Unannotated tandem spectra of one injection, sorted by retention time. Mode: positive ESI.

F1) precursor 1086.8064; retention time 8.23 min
146.9823[30]
723.4926[96]
724.4971[49]
782.5686[1000]
783.4639[24]
783.5681[473]
784.5756[128]

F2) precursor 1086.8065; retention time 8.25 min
146.9815[49]
184.0431[32]
599.5091[56]
723.4932[78]
724.4968[47]
782.4354[39]
782.5652[1000]
783.5656[620]
784.5641[160]

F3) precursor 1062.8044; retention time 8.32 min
146.9786[22]
599.4847[21]
723.4794[100]
724.4842[40]
782.5675[1000]
783.5723[439]
784.5659[108]
785.5910[33]

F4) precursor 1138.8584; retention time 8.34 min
511.3696[49]
599.5054[56]
723.4035[49]
723.5092[137]
782.4453[57]
782.5626[1000]
783.5703[602]
784.5584[119]
808.5583[169]
809.5827[125]

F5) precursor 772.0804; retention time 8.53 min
184.0732[1000]
185.0592[34]
760.5917[167]
761.6058[47]

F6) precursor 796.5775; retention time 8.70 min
121.0994[63]
146.9811[171]
162.9628[56]
184.0723[1000]
185.0777[147]
323.1185[49]
337.2018[48]
339.2164[51]
369.3551[48]
467.2763[52]
614.5280[55]
737.5055[131]
782.5874[53]
786.6027[74]
787.6020[61]

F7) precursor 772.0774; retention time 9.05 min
184.0414[75]
184.0726[1000]
185.0752[37]
458.3870[47]
627.5313[41]
650.4542[39]
761.5989[52]

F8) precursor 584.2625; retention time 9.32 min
269.0990[122]
271.1009[114]
281.1091[55]
286.1282[187]
291.2306[51]
299.1383[1000]
311.1924[58]
455.9835[57]

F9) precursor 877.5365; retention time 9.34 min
86.0957[66]
268.0037[644]
269.0042[75]
269.9981[92]
281.9847[148]
283.9968[1000]
284.9997[247]
287.0205[58]
305.9794[147]
322.0121[229]
323.0164[65]
326.0123[63]
562.2660[79]
577.4687[65]
577.5084[118]
578.5242[90]
603.5253[63]
860.4897[71]

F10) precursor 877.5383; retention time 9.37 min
184.0715[153]
265.9973[43]
268.0030[434]
270.0073[43]
281.9789[77]
283.9970[1000]
284.9964[180]
286.0033[73]
305.9727[93]
322.0151[142]
323.0128[87]
522.2175[45]
561.2371[49]
577.5157[232]
578.2640[84]
578.5339[69]
842.5016[49]
861.5231[61]

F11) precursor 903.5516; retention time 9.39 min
104.1077[68]
184.0732[219]
208.9250[65]
268.0049[751]
269.0068[236]
282.0011[148]
284.0002[1000]
284.9990[174]
305.9879[94]
322.0118[278]
324.9990[135]
578.5214[66]
584.2553[65]
590.2963[97]
603.5323[288]
627.5366[174]
868.5101[88]
869.5372[72]

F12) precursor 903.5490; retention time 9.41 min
104.1045[119]
268.0009[533]
269.0014[196]
281.9792[100]
283.9583[92]
283.9983[1000]
285.0037[107]
305.9821[192]
322.0141[265]
324.9974[271]
454.3168[78]
534.2545[99]
578.5347[104]
590.2877[153]
603.5304[271]
604.5283[88]
627.5257[82]
757.4086[81]

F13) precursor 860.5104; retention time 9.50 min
102.0927[85]
184.0724[181]
265.2568[85]
265.9897[67]
268.0037[408]
269.0130[45]
283.9973[1000]
285.0075[112]
291.0128[68]
306.9785[53]
322.0099[134]
323.0229[60]
503.1528[58]
509.2691[53]
577.5095[165]
578.5085[85]
579.5314[46]
586.2501[46]

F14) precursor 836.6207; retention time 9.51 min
175.1369[54]
184.0717[1000]
185.0727[108]
262.0545[69]
285.9930[80]
600.2241[67]
630.5736[63]
652.5378[109]

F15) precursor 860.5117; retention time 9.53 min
86.0955[63]
104.1002[64]
184.0705[247]
265.9953[71]
266.9901[88]
268.0026[705]
269.0053[80]
281.9870[245]
283.9998[1000]
284.9969[185]
306.9812[134]
321.9906[69]
322.0157[224]
478.3200[76]
577.5128[311]
578.5153[112]
579.5192[64]
782.5842[70]

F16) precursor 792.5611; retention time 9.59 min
184.0729[1000]
185.0754[320]
186.0773[133]
605.4755[29]
605.5524[96]
606.5584[54]
788.5995[50]
788.6594[26]

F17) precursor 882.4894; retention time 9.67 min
168.1399[42]
265.9975[52]
266.9869[76]
268.0046[158]
281.9864[59]
283.9975[391]
284.9985[242]
303.9902[79]
305.9807[1000]
306.9793[154]
307.9864[47]
323.0088[53]
534.2570[45]
578.5169[97]
603.5435[97]
604.5269[46]
627.5400[58]
882.4908[233]

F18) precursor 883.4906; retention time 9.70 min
104.1125[38]
184.0681[43]
265.9964[36]
268.0037[172]
269.0047[39]
281.9829[92]
283.9948[270]
285.0000[67]
305.9797[1000]
306.9824[165]
307.9867[48]
341.3104[70]
342.3089[47]
577.5442[37]
587.2501[44]
603.5393[107]
627.5450[111]
883.4857[95]

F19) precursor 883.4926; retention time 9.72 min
104.1059[93]
184.0769[41]
266.9860[59]
268.0041[139]
281.9873[68]
283.9997[502]
284.0577[37]
284.9988[56]
285.9923[67]
303.9863[80]
305.8627[38]
305.9784[1000]
306.9823[191]
307.9756[82]
341.3069[75]
603.5272[102]
604.5459[74]
626.2465[48]

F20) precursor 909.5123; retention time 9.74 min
130.9331[80]
137.1312[71]
149.1272[72]
268.0056[129]
269.0068[72]
283.0153[277]
283.9980[335]
285.0006[262]
305.9783[1000]
306.9826[372]
307.9802[88]
322.0193[74]
341.3074[107]
398.1687[71]
451.1244[66]
629.5267[65]
640.4960[70]
842.4993[72]

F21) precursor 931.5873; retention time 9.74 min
91.1130[52]
184.0740[1000]
268.0009[201]
281.9562[48]
283.9961[377]
284.9921[62]
293.9796[50]
305.9791[177]
341.3081[86]
390.0271[47]
585.2364[51]
603.5239[66]
627.5338[50]
670.3232[48]
760.5794[110]
761.5822[83]
783.5749[66]

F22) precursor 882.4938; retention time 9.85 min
104.1032[56]
266.9909[58]
268.0041[198]
283.0246[62]
284.0002[438]
285.0000[138]
285.9998[52]
305.9785[1000]
306.9827[158]
307.9771[44]
322.0127[111]
323.0191[50]
324.0173[41]
563.2597[42]
577.5193[83]
578.5226[53]
587.2880[40]
603.5435[71]

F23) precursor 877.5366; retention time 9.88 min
184.0739[56]
265.9951[46]
268.0043[586]
269.0028[169]
269.9987[44]
281.9758[65]
282.0050[75]
283.9980[1000]
284.9937[189]
285.9998[70]
305.9815[113]
320.0300[47]
322.0141[248]
323.0089[83]
577.5262[261]
578.5316[104]
860.5018[51]
861.5186[45]

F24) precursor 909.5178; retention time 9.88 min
117.0676[59]
268.0025[235]
281.9850[73]
282.9864[67]
283.0201[115]
283.9962[139]
285.0019[104]
287.0006[75]
303.9822[64]
305.9796[1000]
306.9778[153]
307.9801[86]
322.0099[56]
342.3181[90]
628.5263[66]
629.5542[64]
907.4923[60]
909.5098[214]

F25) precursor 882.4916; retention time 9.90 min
104.1080[84]
184.0714[51]
268.0061[285]
269.0096[66]
283.9969[195]
284.9973[40]
303.9840[93]
305.9144[41]
305.9792[1000]
306.9840[229]
307.9839[67]
322.0177[35]
323.0152[96]
324.0319[41]
577.5257[36]
578.5252[89]
604.5456[34]
882.4851[259]

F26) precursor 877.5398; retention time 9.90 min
184.0732[96]
268.0023[606]
269.0073[84]
270.0051[45]
281.9802[39]
284.0001[1000]
285.0010[166]
286.0052[43]
305.9827[101]
322.0157[193]
323.0134[32]
522.2288[52]
561.2386[39]
577.4544[49]
577.5114[310]
578.2593[60]
578.5239[76]
579.2466[34]

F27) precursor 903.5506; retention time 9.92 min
104.1041[73]
184.0764[166]
265.9895[104]
268.0042[609]
269.0067[196]
283.9973[1000]
284.9973[155]
286.0153[88]
305.9833[69]
322.0120[182]
341.3058[177]
577.5194[126]
590.2767[74]
603.5210[113]
604.5242[105]
627.5303[162]
868.5244[74]
883.4578[65]

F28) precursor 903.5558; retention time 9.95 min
184.0726[157]
268.0063[498]
281.9766[72]
282.0049[102]
283.9998[1000]
284.9963[169]
305.9914[154]
316.0167[75]
322.0167[272]
326.0143[81]
341.3050[75]
577.5162[70]
586.2672[74]
590.2896[126]
603.5310[233]
604.5374[138]
606.2837[65]
627.5381[138]

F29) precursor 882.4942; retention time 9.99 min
104.1068[77]
184.0727[80]
265.9841[65]
268.0035[127]
269.0047[72]
281.9844[49]
283.9970[374]
285.0001[240]
296.0039[82]
303.9879[83]
305.9785[1000]
306.9828[258]
307.9856[110]
341.3199[58]
451.0063[47]
578.5125[128]
603.5421[69]
882.4900[285]

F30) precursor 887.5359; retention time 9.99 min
135.1117[67]
184.0669[96]
268.0023[382]
283.9980[1000]
305.9794[204]
306.9816[214]
322.0096[222]
341.3018[148]
590.2965[101]
603.5269[94]
604.5278[106]
605.5412[127]
606.5547[68]
607.2670[69]
627.5400[155]
628.5524[92]
883.5314[94]
884.4968[71]

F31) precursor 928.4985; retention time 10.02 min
184.0718[1000]
185.0543[51]
218.0505[38]
268.0024[100]
283.9958[326]
285.9906[37]
305.9749[118]
324.9890[46]
506.3659[48]
581.2209[34]
603.5601[42]
760.4904[43]
760.5734[148]
761.6060[59]
782.5461[62]

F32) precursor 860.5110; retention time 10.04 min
184.0718[87]
207.9944[61]
238.0829[38]
267.9665[48]
268.0017[310]
269.0053[53]
283.9978[1000]
284.9957[193]
322.0204[96]
323.0271[36]
506.2362[39]
525.2371[30]
532.2664[34]
533.2529[32]
562.2539[29]
577.5289[176]
578.5135[54]
760.4007[29]

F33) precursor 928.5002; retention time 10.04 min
184.0496[151]
184.0730[1000]
267.9981[129]
284.0005[222]
305.9794[66]
306.9798[83]
325.0106[119]
341.9559[58]
590.2889[42]
627.5239[52]
631.6160[49]
760.5830[180]
761.5777[54]
786.5264[46]
882.4861[50]
884.5352[53]
886.5265[53]

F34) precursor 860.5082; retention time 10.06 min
149.9976[45]
184.0737[136]
260.9356[49]
268.0023[481]
269.0036[88]
281.9818[83]
282.0037[149]
283.9589[49]
284.0002[1000]
285.0047[80]
309.0040[53]
322.0114[195]
326.0145[93]
506.2342[57]
523.2235[50]
577.5256[255]
578.5291[105]
590.2831[47]

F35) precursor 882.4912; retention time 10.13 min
184.0722[44]
268.0064[287]
269.0045[139]
282.0036[51]
283.9950[404]
284.9620[46]
284.9964[119]
287.0068[51]
303.9904[99]
305.9768[1000]
306.9889[211]
307.9661[58]
321.9718[56]
322.0152[119]
562.2468[57]
568.0812[46]
578.4978[54]
882.4969[166]

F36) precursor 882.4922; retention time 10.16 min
184.0720[83]
266.9961[102]
268.0079[198]
269.0043[113]
281.9780[65]
283.9969[413]
284.9975[210]
285.9951[108]
305.9818[1000]
306.9736[160]
322.0053[68]
322.0223[79]
506.3705[59]
579.5418[106]
603.5052[57]
606.2923[74]
620.5956[71]
882.4904[490]

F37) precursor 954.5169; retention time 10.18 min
184.0732[1000]
193.1956[51]
284.0023[109]
305.9821[104]
337.2723[72]
389.3477[60]
395.9097[61]
419.8669[53]
525.1523[54]
725.4919[58]
782.5562[117]
783.5704[104]
784.5839[96]
786.6016[249]
789.6581[57]
808.5604[121]
809.5759[59]
908.5115[64]

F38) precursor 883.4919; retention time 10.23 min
66.9863[43]
102.0930[39]
104.1050[92]
257.9622[68]
262.9362[36]
265.2458[36]
267.9994[52]
268.9995[63]
283.9965[157]
303.1570[43]
305.9396[38]
305.9789[1000]
306.9807[208]
307.9798[47]
341.3053[40]
538.5239[35]
578.5294[51]
883.5019[122]

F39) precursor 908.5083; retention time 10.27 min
239.0960[80]
264.2414[76]
266.9966[99]
268.0017[345]
282.9734[65]
283.9988[596]
284.9964[240]
286.0033[57]
303.9841[82]
305.9802[1000]
306.9804[163]
307.9706[79]
516.1096[61]
586.2660[72]
603.5182[92]
627.5287[92]
628.5319[92]
908.5131[362]

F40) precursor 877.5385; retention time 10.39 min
266.9969[72]
267.9716[79]
268.0015[443]
269.0038[87]
281.9947[77]
283.9990[1000]
284.9986[276]
305.9814[261]
321.9739[76]
322.0169[178]
426.2714[78]
562.2515[94]
564.2373[95]
577.5212[304]
578.5148[95]
579.2487[68]
603.5345[67]
860.5205[83]

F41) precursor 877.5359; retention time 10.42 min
124.0843[48]
184.0731[77]
249.9877[53]
257.2230[49]
265.2564[59]
266.0121[63]
267.9997[458]
282.0029[60]
282.9826[53]
283.9986[1000]
284.9946[101]
285.9955[62]
305.9830[138]
322.0094[127]
546.2308[50]
577.5240[303]
578.5524[72]
579.2640[62]

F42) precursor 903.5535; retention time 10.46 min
86.0918[65]
184.0722[96]
265.9914[68]
266.9964[74]
268.0033[591]
270.0059[59]
284.0001[1000]
284.9965[178]
305.9818[209]
309.0054[103]
322.0133[174]
324.9998[57]
341.3050[90]
534.2737[74]
562.2261[84]
592.3406[57]
603.5332[143]
606.2945[93]

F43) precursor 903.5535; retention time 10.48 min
240.0984[82]
265.9939[173]
268.0074[514]
281.9988[113]
283.9987[1000]
284.9942[246]
305.9769[226]
322.0192[169]
323.0178[168]
577.5151[132]
590.2998[84]
592.2992[86]
603.5175[186]
604.5336[114]
605.5562[88]
627.5449[109]
868.5140[79]
869.5294[87]

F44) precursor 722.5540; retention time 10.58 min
622.2874[49]
722.5554[1000]

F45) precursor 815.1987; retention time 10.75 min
166.0772[57]
167.0589[88]
184.0729[1000]
185.0772[119]
207.9975[151]
221.0820[50]
225.0501[61]
239.0948[208]
241.0785[49]
299.0568[103]
301.0590[56]
355.0668[120]
356.0553[76]
357.0725[53]
359.0263[52]
359.0614[50]
416.0399[61]
547.3684[61]

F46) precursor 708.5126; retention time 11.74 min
439.1954[62]
495.0325[65]
495.2074[83]
495.2634[721]
496.2643[258]
551.2769[122]
551.3277[1000]
552.3307[436]
553.3342[94]
607.3352[86]
607.3928[921]
608.3878[342]
609.3817[55]
609.4294[88]
663.3414[47]
663.4518[774]
664.4584[417]
665.4625[121]

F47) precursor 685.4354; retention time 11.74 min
164.9178[67]
282.8343[37]
565.4568[40]
685.4294[1000]

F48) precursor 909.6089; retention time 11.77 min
124.0861[258]
198.8616[71]
206.1400[60]
230.1317[49]
245.0946[78]
247.1668[1000]
248.1633[111]
250.0337[60]
305.9799[138]
674.1231[53]
685.4387[80]
686.4351[49]
769.4346[56]

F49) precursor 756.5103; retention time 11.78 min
94.0669[167]
124.9868[34]
184.0736[1000]
391.1340[36]
639.5077[101]

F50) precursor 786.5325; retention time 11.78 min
122.0952[67]
123.0898[61]
124.0368[37]
124.0868[1000]
125.0857[80]
127.0824[34]
146.9792[74]
184.0726[779]
185.0768[64]
607.3907[180]
608.3879[96]
663.4514[512]
664.3408[28]
664.4540[184]
665.4614[115]
782.5706[72]
783.5670[72]
784.5967[38]

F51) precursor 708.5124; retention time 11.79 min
439.2048[95]
440.2062[37]
495.1785[31]
495.2662[827]
496.2713[272]
497.2690[35]
551.3289[1000]
552.3324[296]
553.3371[80]
554.3342[29]
607.3901[917]
608.3932[358]
609.4016[81]
663.4534[613]
664.4551[251]
665.4586[72]

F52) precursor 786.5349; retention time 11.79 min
122.0947[41]
123.0943[24]
124.0858[940]
125.0861[75]
146.9806[94]
184.0375[50]
184.0727[1000]
185.0737[37]
495.2610[75]
551.3277[161]
552.3273[74]
578.5220[35]
607.3807[140]
608.3903[60]
663.4565[135]
664.4573[71]
724.4954[25]
783.5715[42]

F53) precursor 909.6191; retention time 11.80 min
124.0877[423]
138.9051[63]
206.1419[52]
247.1657[1000]
248.1671[69]
663.4578[62]
685.4285[159]

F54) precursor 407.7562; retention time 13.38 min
86.0984[448]
124.9991[228]
163.0147[499]
169.0309[165]
170.9938[321]
181.0254[324]
184.0753[212]
189.0015[164]
200.9982[204]
203.0182[245]
239.2331[172]
256.0019[187]
311.0313[150]
335.1727[313]
337.1857[509]
353.1805[236]
355.1895[1000]
356.1898[279]

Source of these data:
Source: Mus musculus
Instrument: maXis
Study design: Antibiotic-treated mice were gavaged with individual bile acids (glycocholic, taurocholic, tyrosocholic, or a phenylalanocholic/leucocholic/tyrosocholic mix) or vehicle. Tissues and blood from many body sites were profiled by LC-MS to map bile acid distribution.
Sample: background: antibiotic treated (ampicillin, vancomycin, neomycin, metronidazole); extract: methanol-water (7:3); material: esophagus; health: healthy; treatment: vehicle gavage; method: C18 reverse phase, ESI positive, maXis Impact HD
Project: Antibiotic Mice All Tissue
Keywords: Antibiotics, Bile Acids, Mice tissue
Accession: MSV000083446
